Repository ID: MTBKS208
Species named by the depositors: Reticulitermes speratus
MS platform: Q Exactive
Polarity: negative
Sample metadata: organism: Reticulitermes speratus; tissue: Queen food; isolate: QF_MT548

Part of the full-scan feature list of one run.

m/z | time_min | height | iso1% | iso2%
492.808 | 20.95 | 1.2e4 | - | -
353.308 | 21.03 | 1.6e4 | 31 | -
367.249 | 21.06 | 1.6e4 | 22 | -
383.223 | 21.06 | 1.2e4 | - | -
609.405 | 21.06 | 1.1e4 | - | -
351.188 | 21.06 | 9.4e3 | - | -
353.185 | 21.11 | 8.3e3 | - | -
434.168 | 21.11 | 8.2e3 | - | -
383.319 | 21.28 | 7.5e4 | 26 | -
299.004 | 21.28 | 1.7e4 | - | -
562.818 | 21.28 | 1.3e4 | - | -
601.798 | 21.28 | 1.3e4 | 41 | -
421.275 | 21.28 | 1.1e4 | - | -
405.301 | 21.28 | 1.1e4 | - | -
421.108 | 21.28 | 1.1e4 | - | -
516.822 | 21.28 | 8.5e3 | - | -
511.821 | 21.30 | 9.1e3 | - | -
304.916 | 21.36 | 2.5e4 | - | -
390.873 | 21.39 | 4.3e4 | - | -
507.801 | 21.39 | 3.9e4 | - | -
512.799 | 21.39 | 2.5e4 | - | -
435.150 | 21.44 | 1.4e4 | - | -
256.922 | 21.44 | 9.9e3 | - | -
350.913 | 21.44 | 9.3e3 | - | -
308.866 | 21.44 | 8.4e3 | - | -
355.182 | 21.47 | 1.9e4 | - | -
419.176 | 21.47 | 1.6e4 | - | -
499.118 | 21.47 | 1.4e4 | - | -
497.120 | 21.47 | 1.4e4 | - | -
421.173 | 21.47 | 1.2e4 | - | -
507.801 | 21.50 | 8.3e4 | - | -
390.873 | 21.50 | 5.8e4 | - | -
366.907 | 21.50 | 3.5e4 | - | -
350.860 | 21.50 | 3.1e4 | - | -
366.871 | 21.50 | 1.6e4 | - | -
360.883 | 21.50 | 1.3e4 | - | -
255.234 | 21.53 | 1.9e4 | - | -
442.169 | 21.53 | 1.2e4 | - | -
366.908 | 21.62 | 9.4e4 | - | -
350.860 | 21.62 | 8.8e4 | - | -
